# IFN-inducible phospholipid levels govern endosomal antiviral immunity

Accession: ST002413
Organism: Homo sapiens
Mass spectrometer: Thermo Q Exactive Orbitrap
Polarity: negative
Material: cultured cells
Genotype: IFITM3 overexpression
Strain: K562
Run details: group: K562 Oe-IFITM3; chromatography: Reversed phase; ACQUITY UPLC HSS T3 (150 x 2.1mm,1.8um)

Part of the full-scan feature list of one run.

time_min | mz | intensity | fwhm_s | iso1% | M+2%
8.24 | 855.664 | 4.4e3 | 5 | - | -
8.24 | 232.062 | 4.2e3 | 6 | - | -
8.24 | 449.329 | 4.2e3 | 6 | - | -
8.24 | 851.614 | 4.1e3 | 8 | - | -
8.24 | 227.208 | 3.9e3 | 5 | - | -
8.24 | 215.005 | 3.8e3 | 20 | - | -
8.25 | 818.628 | 5.2e3 | 20 | - | -
8.25 | 249.079 | 5.2e3 | 6 | - | -
8.25 | 178.859 | 5.1e3 | 12 | - | -
8.25 | 411.167 | 4.9e3 | 10 | - | -
8.25 | 169.098 | 4.2e3 | 5 | - | -
8.26 | 627.414 | 7.4e3 | 6 | - | -
8.26 | 168.103 | 5.1e3 | 36 | - | -
8.26 | 242.874 | 5.1e3 | 14 | - | -
8.26 | 743.546 | 4.6e3 | 11 | - | -
8.28 | 568.365 | 1.5e4 | 6 | 44 | -
8.28 | 422.082 | 4.9e3 | 8 | - | -
8.28 | 182.988 | 4.7e3 | 14 | - | -
8.28 | 161.894 | 4.5e3 | 4 | - | -
8.29 | 554.349 | 1.8e4 | 4 | - | -
8.29 | 353.202 | 4.7e3 | 6 | - | -
8.30 | 223.134 | 5.7e3 | 59 | - | -
8.30 | 159.066 | 5.3e3 | 9 | - | -
8.30 | 507.149 | 5.2e3 | 35 | - | -
8.30 | 243.161 | 4.6e3 | 8 | - | -
8.32 | 248.974 | 2.8e4 | 637 | - | -
8.32 | 881.243 | 8.7e3 | 3 | - | -
8.32 | 779.606 | 7.5e3 | 19 | - | -
8.32 | 383.318 | 7.1e3 | 4 | - | -
8.32 | 342.200 | 6.0e3 | 23 | - | -
8.32 | 214.153 | 4.7e3 | 37 | - | -
8.32 | 171.957 | 4.2e3 | 7 | - | -
8.33 | 174.002 | 1.4e4 | 290 | - | -
8.33 | 325.169 | 7.6e3 | 11 | - | -
8.33 | 487.288 | 6.6e3 | 4 | - | -
8.33 | 687.340 | 5.8e3 | 16 | - | -
8.33 | 208.935 | 4.5e3 | 19 | - | -
8.33 | 289.947 | 4.5e3 | 14 | - | -
8.33 | 311.137 | 4.2e3 | 21 | - | -
8.33 | 255.161 | 3.9e3 | 9 | - | -
8.34 | 305.024 | 6.5e3 | 6 | - | -
8.34 | 358.996 | 5.9e3 | 30 | - | -
8.34 | 223.020 | 5.9e3 | 19 | - | -
8.34 | 192.103 | 5.0e3 | 60 | - | -
8.34 | 418.216 | 4.6e3 | 6 | - | -
8.35 | 436.285 | 1.4e4 | 4 | - | -
8.35 | 448.139 | 5.0e3 | 12 | - | -
8.35 | 288.949 | 4.5e3 | 28 | - | -
8.35 | 822.616 | 4.0e3 | 12 | - | -
8.36 | 266.152 | 5.1e3 | 14 | - | -
8.36 | 822.571 | 4.9e3 | 6 | - | -
8.36 | 656.194 | 4.7e3 | 10 | - | -
8.36 | 309.281 | 4.5e3 | 4 | - | -
8.36 | 205.928 | 4.3e3 | 11 | - | -
8.37 | 332.175 | 3.6e4 | 23 | 46 | -
8.37 | 169.098 | 5.7e3 | 14 | - | -
8.37 | 193.087 | 5.0e3 | 14 | - | -
8.37 | 186.158 | 5.0e3 | 23 | - | -
8.38 | 771.578 | 5.7e3 | 10 | - | -
8.38 | 237.150 | 5.4e3 | 30 | - | -
8.38 | 237.951 | 4.5e3 | 25 | - | -
8.40 | 473.308 | 2.2e4 | 3 | 33 | -
8.40 | 157.871 | 4.6e3 | 18 | - | -
8.40 | 235.954 | 4.6e3 | 3 | - | -
8.40 | 209.119 | 4.4e3 | 5 | - | -
8.41 | 355.287 | 1.1e4 | 3 | - | -
8.41 | 371.157 | 6.9e3 | 48 | - | -
8.41 | 243.197 | 5.9e3 | 31 | - | -
8.41 | 914.614 | 5.1e3 | 10 | - | -
8.41 | 161.894 | 4.9e3 | 11 | - | -
8.41 | 210.932 | 4.7e3 | 8 | - | -
8.41 | 209.155 | 4.7e3 | 19 | - | -
8.41 | 236.871 | 4.5e3 | 8 | - | -
8.41 | 203.991 | 4.5e3 | 5 | - | -
8.41 | 207.139 | 4.4e3 | 20 | - | -
8.42 | 309.207 | 5.0e3 | 4 | - | -
8.43 | 405.224 | 1.2e4 | 4 | - | -
8.43 | 627.414 | 9.3e3 | 7 | - | -
8.43 | 341.144 | 8.1e3 | 8 | - | -
8.43 | 328.185 | 5.6e3 | 8 | - | -
8.44 | 614.146 | 6.5e3 | 7 | - | -
8.44 | 323.222 | 6.1e3 | 13 | - | -
8.44 | 301.219 | 6.0e3 | 3 | - | -
8.44 | 160.979 | 5.8e3 | 24 | - | -
8.44 | 295.265 | 5.5e3 | 37 | - | -
8.44 | 667.360 | 5.3e3 | 22 | - | -
8.44 | 353.202 | 5.2e3 | 10 | - | -
8.44 | 1381.000 | 4.4e3 | 12 | - | -
8.45 | 324.156 | 1.1e4 | 123 | - | -
8.45 | 723.500 | 7.0e3 | 16 | - | -
8.45 | 758.501 | 5.9e3 | 37 | - | -
8.45 | 408.192 | 5.8e3 | 15 | - | -
8.45 | 313.240 | 5.1e3 | 9 | - | -
8.45 | 299.160 | 5.1e3 | 8 | - | -
8.45 | 158.939 | 4.2e3 | 4 | - | -
8.45 | 227.208 | 3.7e3 | 6 | - | -
8.47 | 748.531 | 6.0e3 | 4 | - | -
8.47 | 828.616 | 5.6e3 | 29 | - | -
8.48 | 564.347 | 1.3e4 | 3 | - | -
8.48 | 473.284 | 1.0e4 | 16 | - | -
